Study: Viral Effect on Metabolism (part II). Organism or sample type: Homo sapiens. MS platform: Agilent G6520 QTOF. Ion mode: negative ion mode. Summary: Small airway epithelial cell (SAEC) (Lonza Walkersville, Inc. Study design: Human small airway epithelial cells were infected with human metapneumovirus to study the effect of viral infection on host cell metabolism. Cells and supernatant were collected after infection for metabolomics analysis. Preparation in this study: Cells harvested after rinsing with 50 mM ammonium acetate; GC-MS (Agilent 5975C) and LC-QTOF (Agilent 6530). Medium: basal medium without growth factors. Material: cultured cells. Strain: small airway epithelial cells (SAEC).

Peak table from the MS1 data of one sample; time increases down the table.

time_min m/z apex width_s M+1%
10.98 225.078 9.4e2 19 -
10.99 262.946 1.9e3 10 -
10.99 286.907 1.8e3 7 -
10.99 628.771 1.4e3 40 -
10.99 220.946 1.2e3 17 -
11.01 946.664 1.3e3 21 -
11.01 322.890 1.1e3 26 -
11.01 578.774 9.9e2 40 -
11.03 416.841 3.1e3 64 -
11.03 350.869 3.0e3 78 -
11.03 255.026 1.9e3 85 -
11.03 328.894 1.6e3 39 -
11.03 156.987 1.5e3 11 -
11.03 494.965 9.5e2 32 -
11.04 134.973 1.9e3 119 -
11.04 247.984 1.4e3 25 -
11.04 957.970 9.8e2 111 -
11.06 258.986 1.8e3 22 -
11.06 201.025 1.3e3 16 -
11.08 253.074 1.3e3 14 -
11.08 473.278 1.1e3 25 -
11.09 360.990 1.4e3 68 -
11.09 480.972 1.3e3 40 -
11.09 408.846 1.0e3 5 -
11.11 189.063 9.7e2 32 -
11.13 487.279 1.3e3 16 -
11.13 146.046 1.1e3 19 -
11.13 225.083 1.1e3 12 -
11.13 706.994 9.8e2 119 -
11.16 263.009 2.6e3 25 -
11.16 258.984 1.9e3 60 -
11.16 180.953 1.8e3 145 -
11.16 674.919 1.4e3 15 -
11.16 391.107 1.2e3 44 -
11.16 301.048 1.1e3 18 -
11.16 281.249 1.1e3 15 -
11.16 515.296 1.0e3 9 -
11.18 415.065 2.2e3 19 -
11.18 249.080 1.9e3 15 -
11.18 439.029 1.8e3 16 -
11.18 608.946 1.8e3 18 -
11.18 299.063 1.4e3 6 -
11.18 518.955 1.3e3 20 -
11.18 544.980 1.2e3 20 -
11.18 380.979 1.1e3 21 -
11.18 455.058 1.1e3 20 -
11.18 494.976 9.7e2 17 -
11.19 568.953 3.1e3 21 18
11.19 199.170 1.4e3 140 -
11.19 375.000 1.0e3 18 -
11.19 631.074 1.0e3 13 -
11.19 414.252 9.2e2 35 -
11.21 203.056 3.1e3 55 -
11.21 205.054 1.9e3 65 -
11.21 217.083 1.9e3 34 -
11.21 349.094 1.7e3 18 -
11.21 209.069 1.6e3 91 -
11.21 478.962 1.4e3 12 -
11.21 165.065 1.2e3 7 -
11.21 624.923 1.1e3 26 -
11.21 514.296 9.9e2 19 -
11.21 334.134 9.7e2 12 -
11.21 371.184 9.6e2 23 -
11.23 309.103 3.0e3 50 19
11.23 373.056 2.5e3 21 -
11.23 353.176 1.9e3 7 -
11.23 341.053 1.3e3 6 -
11.23 391.101 1.1e3 9 -
11.24 345.075 1.9e3 37 -
11.24 163.049 1.9e3 48 -
11.24 419.149 1.3e3 11 -
11.24 238.957 1.2e3 21 -
11.24 584.931 1.2e3 18 -
11.24 309.026 1.0e3 20 -
11.24 525.111 9.9e2 16 -
11.26 249.077 1.7e3 24 -
11.26 459.142 1.4e3 14 -
11.26 269.038 1.3e3 18 -
11.26 211.065 1.1e3 70 -
11.26 414.992 1.0e3 21 -
11.28 273.044 1.9e3 17 -
11.28 414.986 1.1e3 17 -
11.28 229.080 1.0e3 5 -
11.29 444.972 1.0e3 35 -
11.29 392.862 1.0e3 17 -
11.31 372.997 1.4e3 12 -
11.31 480.968 1.2e3 49 -
11.31 489.291 1.2e3 11 -
11.31 450.973 1.1e3 9 -
11.31 427.010 1.1e3 17 -
11.33 289.074 2.4e3 4 -
11.33 277.020 1.1e3 7 -
11.33 515.295 1.1e3 6 -
11.36 319.094 1.2e3 12 -
11.39 286.904 1.7e3 17 -
11.39 165.017 1.3e3 51 -
11.39 132.997 1.2e3 36 -
11.39 341.038 1.1e3 5 -
11.39 275.104 1.1e3 44 -
11.39 390.250 9.2e2 9 -
